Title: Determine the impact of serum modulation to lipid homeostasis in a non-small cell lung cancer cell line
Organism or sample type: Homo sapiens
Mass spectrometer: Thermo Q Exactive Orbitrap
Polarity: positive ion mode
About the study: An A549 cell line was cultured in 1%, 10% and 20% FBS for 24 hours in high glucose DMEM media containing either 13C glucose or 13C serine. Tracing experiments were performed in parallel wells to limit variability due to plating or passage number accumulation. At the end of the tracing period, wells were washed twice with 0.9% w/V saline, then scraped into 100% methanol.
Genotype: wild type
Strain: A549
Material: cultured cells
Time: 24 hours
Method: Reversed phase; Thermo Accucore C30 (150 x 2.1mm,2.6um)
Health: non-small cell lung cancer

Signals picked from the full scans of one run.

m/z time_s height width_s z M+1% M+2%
849.764 1389 9.2e5 12 1 52 -
823.748 1389 8.6e5 10 1 54 -
847.829 1389 8.5e5 10 1 48 76
831.775 1389 7.3e5 10 1 70 -
843.815 1389 7.3e5 11 1 68 -
817.800 1389 7.1e5 8 1 56 103
841.809 1389 6.7e5 11 - - -
839.802 1389 6.5e5 10 - - -
821.813 1389 6.2e5 8 1 48 87
815.793 1389 5.9e5 8 1 59 -
851.842 1389 5.1e5 10 1 44 74
998.815 1389 5.0e5 6 1 70 30
846.825 1389 4.9e5 11 - - -
811.780 1389 4.8e5 8 1 66 99
829.768 1389 4.6e5 9 1 80 -
860.801 1389 3.5e5 15 - - -
827.833 1389 3.5e5 9 1 59 92
825.826 1389 3.4e5 9 - - -
795.726 1389 3.0e5 13 - - -
864.814 1389 2.9e5 13 - - -
831.847 1389 2.8e5 9 1 63 79
855.784 1389 2.8e5 15 1 70 -
828.764 1389 2.6e5 11 - - -
1001.825 1389 2.0e5 7 1 64 60
854.782 1389 1.9e5 10 - - -
661.660 1389 1.7e5 19 - - -
852.776 1389 1.6e5 13 - - -
611.598 1389 1.4e5 137 - - -
854.719 1389 1.3e5 13 - - -
800.741 1389 1.2e5 5 - - -
820.738 1390 7.9e5 16 1 53 22
861.804 1390 6.5e5 13 1 48 -
807.766 1390 5.5e5 8 1 63 94
805.760 1390 4.4e5 8 1 71 -
865.817 1390 3.6e5 13 1 60 88
869.831 1390 3.5e5 14 - - -
797.732 1390 3.3e5 7 1 52 38
855.855 1390 3.0e5 12 1 60 99
803.753 1390 3.0e5 7 1 82 -
877.857 1390 2.9e5 15 1 50 -
872.841 1390 2.5e5 14 - - -
802.749 1390 1.6e5 9 - - -
860.872 1390 1.5e5 11 - - -
885.884 1390 1.3e5 15 - - -
868.827 1390 1.9e5 17 - - -
848.762 1390 1.4e5 16 - - -
835.860 1390 1.3e5 10 - - -
859.797 1391 5.1e5 16 - - -
857.791 1391 4.2e5 15 1 70 -
873.844 1391 4.1e5 16 1 56 87
853.778 1391 1.9e5 12 - - -
826.830 1391 1.8e5 9 - - -
795.798 1391 1.6e5 6 - - -
797.804 1391 1.4e5 5 - - -
799.811 1391 1.3e5 5 - - -
789.777 1391 1.2e5 5 - - -
847.757 1391 3.2e5 19 1 41 -
850.838 1391 3.1e5 12 - - -
937.834 1391 2.8e5 9 - - -
861.875 1391 2.2e5 12 - - -
791.784 1391 1.5e5 6 1 52 103
929.808 1391 1.3e5 10 1 76 -
863.881 1391 1.3e5 12 - - -
803.824 1391 1.2e5 5 - - -
783.756 1391 1.1e5 4 - - -
876.854 1392 1.9e5 14 - - -
933.821 1392 1.8e5 9 - - -
773.662 1392 1.7e5 9 1 43 -
883.878 1392 1.4e5 13 - - -
961.843 1392 1.2e5 8 - - -
801.818 1392 1.1e5 5 - - -
1055.795 1392 1.6e5 6 1 70 -
762.603 1392 1.2e5 12 - - -
923.858 1392 1.1e5 6 - - -
922.785 1393 6.4e5 16 - - -
846.754 1393 5.7e5 19 - - -
794.723 1393 5.4e5 12 - - -
939.841 1393 2.3e5 12 1 62 -
394.196 1393 1.1e5 160 - - -
235.119 1396 1.3e5 225 - - -
610.595 1397 3.1e5 661 - - -
1024.831 1398 2.0e5 8 1 78 44
877.786 1398 1.9e5 24 - - -
561.559 1399 1.2e5 24 - - -
269.189 1399 1.1e5 232 - - -
872.769 1401 4.4e5 19 - - -
1092.305 1402 2.3e5 6 - - -
1050.845 1402 1.2e5 6 1 69 -
1092.805 1404 2.2e5 6 2 93 -
1091.805 1404 1.4e5 6 - - -
957.830 1405 3.5e5 7 1 82 -
873.773 1405 2.6e5 23 - - -
972.798 1405 2.2e5 7 1 57 -
972.739 1405 1.6e5 5 - - -
963.850 1405 9.2e5 7 1 67 101
956.765 1405 4.6e5 7 1 69 51
953.756 1405 3.9e5 8 1 67 31
1000.831 1405 2.5e5 7 1 79 -
975.890 1405 2.0e5 7 1 66 100
809.742 1405 1.6e5 19 - - -
